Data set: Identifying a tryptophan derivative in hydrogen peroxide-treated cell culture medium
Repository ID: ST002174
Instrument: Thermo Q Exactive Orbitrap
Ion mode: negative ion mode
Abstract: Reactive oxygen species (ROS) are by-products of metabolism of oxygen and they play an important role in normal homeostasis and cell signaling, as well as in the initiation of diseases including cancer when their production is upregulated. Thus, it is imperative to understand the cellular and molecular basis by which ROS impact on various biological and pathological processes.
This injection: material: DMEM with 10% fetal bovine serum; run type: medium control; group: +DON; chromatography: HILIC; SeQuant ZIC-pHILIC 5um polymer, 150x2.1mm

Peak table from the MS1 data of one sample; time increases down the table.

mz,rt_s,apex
266.0882,665,4.9e5
359.1199,665,3.0e5
343.1370,665,2.9e5
143.0340,665,2.7e5
154.0612,666,2.2e6
163.0725,667,5.2e6
139.9835,667,6.1e5
242.0515,667,3.7e5
161.0446,668,8.5e5
367.1056,668,2.8e5
330.1422,670,2.2e6
150.0438,670,4.0e5
149.0744,673,1.8e6
145.0610,673,9.4e5
323.1466,673,9.3e5
172.0598,673,8.6e5
150.1111,673,4.7e5
150.0775,674,4.8e7
132.0670,674,2.0e6
301.1647,674,6.0e5
324.0440,674,5.2e5
151.0745,674,3.3e5
150.0441,676,3.9e5
150.1101,676,2.9e5
124.0063,678,8.6e6
151.0948,682,3.8e5
146.0450,684,7.2e6
173.0438,684,5.2e5
110.9841,684,4.1e5
151.0615,686,4.7e7
149.0550,686,1.2e7
152.0586,686,1.1e7
147.0483,686,3.1e6
148.0517,686,3.0e6
106.0683,686,2.6e6
133.0510,686,2.6e6
150.0584,686,2.3e6
105.0650,686,6.5e5
131.0443,686,5.8e5
107.0654,686,5.5e5
134.0481,686,5.0e5
102.0549,686,3.9e5
153.0658,686,3.5e5
334.1289,687,7.1e5
123.9010,687,4.9e5
151.0272,687,3.2e5
168.0422,689,3.4e5
244.0589,690,1.0e7
96.9685,690,7.8e6
182.0580,690,5.2e6
78.9579,690,1.4e6
122.9842,690,7.4e5
95.9607,690,6.9e5
152.0108,692,6.2e5
106.0399,693,1.2e6
107.0352,693,3.8e5
116.9274,693,2.5e5
94.9795,694,8.9e6
76.9689,694,4.2e5
95.9791,696,4.2e5
96.9763,696,2.8e5
272.0541,696,2.7e5
558.0658,698,4.4e5
137.0395,702,2.1e7
136.0425,702,7.9e6
132.0292,702,3.0e6
92.0464,702,1.4e6
135.0393,702,1.2e6
133.0326,702,1.1e6
91.0493,702,4.8e5
134.0359,704,2.4e6
119.0160,704,2.8e5
214.0480,707,7.3e6
161.0446,707,2.8e5
74.0236,708,1.5e6
171.0055,708,6.9e5
181.0135,708,3.4e5
104.0342,712,5.8e6
108.0413,714,2.7e6
278.0005,715,9.1e5
282.0077,715,3.9e5
323.0288,719,2.4e5
313.0445,720,2.1e6
210.0280,720,8.2e5
606.0762,720,2.8e5
106.0400,724,1.4e6
152.0458,725,2.1e6
117.0183,725,9.3e5
107.0352,725,4.9e5
134.0351,725,2.7e5
121.0317,725,2.7e5
147.0290,727,1.2e6
341.1091,727,9.1e5
150.0390,727,5.1e5
208.9341,734,5.8e5
232.9245,737,3.5e5
172.9571,741,2.9e6
154.9465,741,4.6e5
173.9567,741,2.6e5
166.0535,746,3.0e5
